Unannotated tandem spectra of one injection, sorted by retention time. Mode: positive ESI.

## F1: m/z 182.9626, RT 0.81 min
105.003, 5.2
116.988, 6.7
134.999, 96.5
144.983, 7.0
145.035, 6.6
153.010, 62.4
162.994, 100.0
172.978, 7.3
173.012, 6.7
173.030, 12.7

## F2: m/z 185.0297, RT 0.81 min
118.986, 4.9
119.019, 9.6
131.019, 6.1
136.997, 69.4
143.019, 4.7
155.007, 42.5
157.035, 19.3
161.030, 11.6
162.031, 13.6
164.992, 71.4
167.019, 6.4
175.028, 5.3
175.045, 9.8
185.030, 100.0

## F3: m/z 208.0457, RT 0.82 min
157.035, 7.0
167.019, 6.4
185.030, 100.0
203.040, 23.4
208.046, 19.3

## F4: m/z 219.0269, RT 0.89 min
84.081, 4.2
84.960, 54.7
86.956, 3.1
102.970, 11.5
116.988, 3.4
134.964, 3.1
134.999, 30.3
153.010, 16.3
162.994, 37.6
172.978, 4.9
190.989, 100.0
200.973, 24.0
208.963, 6.4

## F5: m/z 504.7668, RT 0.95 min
122.925, 100.0
223.025, 3.3
252.883, 19.3
336.844, 38.2
337.005, 3.7

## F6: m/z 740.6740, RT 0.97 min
122.925, 100.0
206.886, 30.3
236.905, 18.1
290.847, 18.2
320.866, 46.4
336.845, 7.0
404.830, 3.9

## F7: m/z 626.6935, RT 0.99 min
122.925, 100.0
206.886, 56.1
290.847, 41.3

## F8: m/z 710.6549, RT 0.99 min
122.925, 100.0
206.886, 55.7
290.847, 51.7

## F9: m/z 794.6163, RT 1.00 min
122.925, 100.0
206.886, 54.1
290.847, 59.9
374.810, 3.8
458.770, 3.6

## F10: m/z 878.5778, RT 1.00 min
122.925, 100.0
206.886, 59.9
290.847, 56.6
374.809, 4.4
458.771, 6.9

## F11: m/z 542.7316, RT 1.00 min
122.925, 100.0
206.886, 57.3
290.847, 18.1

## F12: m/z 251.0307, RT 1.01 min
72.081, 1.1
94.930, 1.0
118.941, 5.7
190.999, 10.4
209.009, 14.0
216.124, 0.7
234.006, 0.5
251.031, 100.0

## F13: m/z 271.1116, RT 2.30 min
136.062, 100.0
137.066, 94.8
138.061, 5.8
138.069, 10.8
139.065, 3.1
271.112, 19.0

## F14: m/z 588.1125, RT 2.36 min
136.062, 100.0
207.992, 53.3
235.987, 31.9
248.995, 73.3
250.002, 44.1
262.002, 56.3
267.005, 29.0
303.005, 19.0
322.023, 34.2
339.027, 80.4
340.034, 46.1
393.037, 26.5
394.045, 20.7
453.059, 23.4

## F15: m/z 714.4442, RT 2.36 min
136.062, 100.0
268.104, 34.3
269.107, 11.3
312.117, 6.5
526.496, 6.9
540.159, 6.1
594.674, 6.3

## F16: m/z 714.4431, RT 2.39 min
74.992, 3.6
78.095, 3.2
136.062, 100.0
137.065, 14.6
140.881, 3.3
191.143, 3.6
268.104, 36.2
269.106, 25.0
332.782, 4.2
397.194, 4.4
495.598, 4.0

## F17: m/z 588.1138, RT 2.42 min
136.062, 100.0
207.992, 52.8
235.987, 30.6
248.994, 72.4
250.002, 41.9
262.002, 58.4
267.005, 28.4
303.004, 19.0
322.023, 34.2
339.027, 82.8
340.034, 47.4
393.037, 22.8
394.045, 25.2
453.058, 24.8

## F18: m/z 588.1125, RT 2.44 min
136.062, 100.0
207.992, 49.3
235.987, 29.3
248.995, 69.2
250.002, 40.3
262.002, 54.0
267.005, 24.4
303.005, 18.6
322.024, 34.2
339.027, 77.3
340.035, 43.6
393.037, 23.5
394.045, 21.2
453.059, 25.3

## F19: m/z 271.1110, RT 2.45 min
136.062, 100.0
137.066, 90.3
138.061, 5.6
138.069, 8.5
271.111, 17.3

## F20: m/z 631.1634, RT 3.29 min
97.029, 4.5
136.062, 100.0
152.057, 11.2
348.071, 26.2

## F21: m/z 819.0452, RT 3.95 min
196.953, 35.4
214.963, 68.8
238.963, 30.3
256.974, 15.6
276.918, 15.0
294.929, 46.7
318.930, 34.1
336.940, 32.7
378.951, 34.5
438.972, 21.3
480.983, 12.1
498.993, 27.5
541.005, 14.9
559.015, 100.0

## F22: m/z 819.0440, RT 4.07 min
172.953, 18.9
196.952, 22.2
214.963, 51.8
226.963, 15.7
238.963, 27.3
244.974, 24.7
252.919, 14.1
256.974, 15.3
294.929, 39.5
298.984, 12.8
316.995, 26.1
336.939, 13.4
396.962, 42.5
559.015, 100.0

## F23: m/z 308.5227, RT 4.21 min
98.013, 20.1
111.002, 34.2
120.008, 23.7
129.018, 26.8
134.005, 15.4
143.011, 27.0
144.007, 21.4
153.013, 15.9
156.997, 34.4
166.003, 25.2
180.000, 21.0
189.005, 100.0
191.003, 15.5
212.008, 36.4

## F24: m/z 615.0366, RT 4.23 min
84.960, 15.9
134.997, 19.6
143.002, 37.5
161.012, 100.0
162.992, 11.4
179.023, 14.6
186.992, 23.1
205.002, 50.8
223.013, 35.2
248.992, 27.4
267.002, 26.7
317.018, 12.1
404.998, 42.5
423.009, 39.8

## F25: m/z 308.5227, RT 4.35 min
98.013, 19.4
111.002, 34.3
120.008, 24.0
129.018, 27.5
143.010, 30.1
144.007, 24.7
153.013, 18.0
156.997, 28.1
161.013, 15.4
166.003, 28.8
177.007, 15.0
180.000, 20.8
189.005, 100.0
212.008, 30.3

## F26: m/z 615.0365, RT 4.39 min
84.960, 17.1
134.997, 21.9
143.002, 39.5
161.012, 100.0
162.992, 12.3
179.023, 12.5
186.992, 24.8
205.002, 53.2
223.013, 35.7
248.992, 27.7
267.002, 26.7
317.018, 12.1
404.998, 41.9
423.009, 41.2

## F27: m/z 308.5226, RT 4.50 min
98.013, 17.8
111.002, 36.3
120.008, 22.6
129.018, 27.0
134.005, 16.0
143.011, 29.6
144.008, 29.3
153.013, 16.9
156.997, 36.3
158.996, 13.7
166.003, 27.9
180.000, 25.6
189.005, 100.0
212.008, 35.5

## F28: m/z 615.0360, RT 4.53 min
84.960, 16.4
116.986, 11.0
134.997, 18.8
143.002, 38.9
161.012, 100.0
179.023, 13.9
186.992, 22.7
205.002, 47.5
223.013, 33.9
248.992, 26.1
267.002, 25.0
317.018, 11.0
404.998, 42.2
423.009, 36.5

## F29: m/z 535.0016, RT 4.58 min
84.960, 16.2
134.997, 21.2
143.002, 39.0
161.012, 100.0
179.023, 14.8
186.968, 35.5
186.992, 21.7
204.979, 17.6
205.002, 49.6
223.013, 34.5
248.992, 27.9
267.002, 26.4
404.998, 41.9
423.009, 30.9

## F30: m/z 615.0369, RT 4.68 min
84.960, 16.0
134.997, 18.8
143.002, 37.5
161.012, 100.0
162.992, 10.1
179.023, 12.6
186.992, 23.4
205.002, 48.0
223.013, 32.3
248.992, 27.6
267.003, 26.0
317.018, 11.3
404.999, 38.3
423.009, 36.2

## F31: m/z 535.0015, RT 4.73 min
84.960, 18.7
134.997, 21.7
143.002, 41.6
161.012, 100.0
179.023, 16.1
186.968, 36.7
186.992, 22.4
204.979, 18.6
205.002, 52.2
223.013, 35.6
248.992, 30.6
267.003, 30.2
404.998, 40.9
423.009, 28.7

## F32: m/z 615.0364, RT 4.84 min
84.960, 16.0
134.997, 19.9
143.002, 40.9
161.012, 100.0
162.992, 11.2
179.023, 14.0
186.992, 23.6
205.002, 48.3
223.013, 33.5
248.992, 30.1
267.002, 26.2
317.018, 11.3
404.998, 46.3
423.009, 38.9

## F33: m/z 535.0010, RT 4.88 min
84.960, 16.3
134.997, 22.6
143.002, 38.0
161.012, 100.0
179.023, 14.7
186.968, 33.3
186.992, 22.7
204.979, 16.6
205.002, 51.3
223.013, 35.1
248.992, 27.6
267.002, 30.2
404.998, 44.0
423.009, 31.8

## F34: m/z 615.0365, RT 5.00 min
84.960, 15.6
134.997, 21.8
143.002, 36.2
161.012, 100.0
162.992, 12.4
179.023, 15.1
186.992, 24.2
205.002, 50.9
223.013, 37.1
248.992, 26.6
267.002, 27.7
317.018, 13.0
404.998, 42.2
423.009, 40.4

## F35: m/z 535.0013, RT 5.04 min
84.960, 16.0
134.997, 19.8
143.002, 38.4
161.012, 100.0
179.023, 15.4
186.968, 33.1
186.992, 20.6
204.979, 16.4
205.002, 49.1
223.013, 36.5
248.992, 29.0
267.002, 30.4
404.998, 41.5
423.009, 25.9

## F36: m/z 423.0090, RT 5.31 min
84.960, 16.0
134.997, 19.1
143.002, 37.5
150.092, 15.3
161.012, 100.0
162.992, 15.6
179.023, 12.0
186.992, 21.8
205.002, 42.1
223.013, 28.9
248.992, 29.5
267.003, 25.4
339.155, 31.3
387.177, 14.1

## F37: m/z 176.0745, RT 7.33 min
72.081, 100.0
74.006, 4.2
76.022, 13.4
84.081, 5.8
85.011, 17.3
86.990, 32.5
87.027, 49.0
105.001, 21.1
113.042, 24.5
130.069, 36.6
148.076, 4.9
159.048, 73.6
161.047, 8.0
176.071, 53.1

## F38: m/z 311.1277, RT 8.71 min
107.049, 12.1
137.060, 87.2
161.060, 10.7
187.076, 26.3
190.078, 11.4
191.086, 37.9
219.081, 58.5
236.084, 11.8
247.076, 28.6
251.107, 100.0
279.102, 69.8
281.081, 11.4
296.104, 12.6
311.126, 51.4

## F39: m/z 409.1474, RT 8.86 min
81.070, 7.1
84.044, 4.2
84.081, 4.1
86.097, 8.8
93.070, 4.6
105.070, 4.0
107.049, 4.3
120.081, 5.9
123.117, 4.0
163.039, 6.2
185.042, 48.4
247.095, 100.0
322.219, 3.9
409.144, 89.7

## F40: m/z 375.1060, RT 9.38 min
98.976, 25.4
116.986, 13.7
128.986, 6.6
134.997, 6.5
158.997, 10.7
161.012, 6.5
170.997, 6.7
177.007, 6.3
219.018, 14.0
237.029, 23.7
289.096, 16.8
307.106, 100.0
349.120, 9.4
375.107, 22.7

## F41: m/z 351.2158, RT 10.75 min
79.054, 36.4
81.070, 54.1
91.054, 26.6
93.070, 43.0
95.086, 43.9
99.081, 25.2
105.070, 30.1
107.086, 41.8
109.101, 30.0
119.086, 29.8
195.099, 27.4
259.206, 26.0
277.216, 48.2
351.214, 100.0

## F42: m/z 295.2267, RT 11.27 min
79.055, 30.9
81.070, 77.2
83.086, 33.3
85.029, 42.5
91.054, 42.4
93.070, 47.1
95.086, 60.1
105.034, 44.6
107.086, 45.9
109.101, 45.4
133.065, 100.0
221.118, 47.2
277.216, 75.3
295.225, 64.9

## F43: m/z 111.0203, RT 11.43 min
83.049, 6.0
87.004, 8.4
88.004, 100.0
93.070, 3.7
97.010, 70.3
106.015, 3.8

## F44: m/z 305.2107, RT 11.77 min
79.054, 48.2
81.070, 73.0
91.054, 52.1
93.070, 67.0
95.049, 93.4
95.086, 44.6
107.086, 46.9
109.065, 54.0
119.086, 39.4
131.086, 53.2
135.081, 91.7
145.101, 41.6
273.185, 54.6
305.209, 100.0

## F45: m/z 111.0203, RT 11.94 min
83.049, 4.9
87.004, 7.9
88.004, 100.0
97.010, 67.7
106.015, 3.5

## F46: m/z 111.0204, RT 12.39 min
83.049, 4.9
87.004, 9.3
88.004, 100.0
93.070, 3.2
97.010, 71.6
106.015, 4.0

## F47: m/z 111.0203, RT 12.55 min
83.049, 4.3
87.004, 8.5
88.004, 100.0
93.070, 3.2
97.010, 67.0
106.015, 3.9

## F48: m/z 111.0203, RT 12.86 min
83.049, 4.6
87.004, 9.9
88.004, 100.0
93.070, 3.8
97.010, 65.8
106.015, 4.7

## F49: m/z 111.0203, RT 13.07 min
83.049, 5.9
87.004, 10.7
88.004, 100.0
89.002, 3.1
93.070, 4.7
97.010, 69.5
106.015, 4.4

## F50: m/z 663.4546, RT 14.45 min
147.117, 4.4
251.047, 9.2
327.078, 92.1
383.141, 62.1
439.204, 85.9
495.266, 100.0
551.329, 61.7
607.392, 36.2
663.455, 7.7

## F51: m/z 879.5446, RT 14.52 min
130.065, 42.8
158.060, 100.0
217.098, 10.4

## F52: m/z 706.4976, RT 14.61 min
327.079, 40.8
383.141, 30.8
439.204, 60.4
495.267, 100.0
551.329, 36.6
607.391, 38.4
663.454, 27.1

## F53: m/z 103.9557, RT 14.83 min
71.710, 3.0
86.060, 26.6
87.044, 100.0

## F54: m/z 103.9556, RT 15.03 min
72.291, 4.2
72.649, 3.9
86.060, 31.8
87.044, 100.0

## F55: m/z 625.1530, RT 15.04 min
249.061, 100.0
291.072, 17.1
335.062, 35.9

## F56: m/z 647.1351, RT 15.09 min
117.988, 6.6
183.996, 8.5
202.007, 19.9
249.062, 8.7
291.072, 8.3
313.053, 4.8
331.065, 100.0
357.045, 21.0
517.141, 15.1
519.721, 5.7

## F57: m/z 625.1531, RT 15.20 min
249.061, 100.0
291.072, 14.5
335.062, 20.2

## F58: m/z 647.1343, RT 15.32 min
117.988, 19.7
144.835, 4.7
183.996, 19.7
202.007, 27.8
203.057, 5.4
249.063, 6.7
291.070, 5.5
313.052, 6.5
315.356, 4.6
331.065, 100.0
357.044, 39.0
417.898, 4.9
447.365, 5.2
517.145, 6.2

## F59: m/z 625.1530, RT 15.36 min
249.061, 100.0
291.071, 14.6
335.062, 26.2

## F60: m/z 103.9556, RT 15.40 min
80.940, 5.1
86.060, 19.3
86.097, 4.3
87.044, 100.0

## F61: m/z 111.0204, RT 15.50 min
87.004, 3.2
88.004, 100.0
89.002, 3.2
97.010, 68.5
106.015, 4.7

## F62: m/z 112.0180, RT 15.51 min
84.081, 3.2
88.004, 10.7
89.002, 100.0
97.010, 6.8
98.007, 67.0
98.017, 8.4
100.011, 4.3
107.013, 3.6

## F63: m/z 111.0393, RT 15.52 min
87.004, 3.3
88.004, 100.0
97.010, 70.3
106.015, 3.7

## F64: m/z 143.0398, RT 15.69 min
78.997, 6.5
79.018, 7.9
84.960, 3.2
88.023, 5.3
97.008, 46.2
97.029, 3.2
102.013, 6.0
120.024, 100.0
125.023, 4.7

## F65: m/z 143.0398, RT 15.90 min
78.997, 5.7
97.008, 46.4
97.028, 3.5
102.013, 5.5
120.024, 100.0
125.024, 6.8

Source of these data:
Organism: Solanum lycopersicum
MS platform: Q Exactive
Preparation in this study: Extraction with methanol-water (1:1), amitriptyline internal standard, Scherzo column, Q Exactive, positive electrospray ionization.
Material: Endocarp
Extract: methanol-water (1:1)
Method: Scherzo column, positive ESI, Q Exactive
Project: Tomato Endophyte Positive Mode
Keywords: Tomato, Endophyte
Accession: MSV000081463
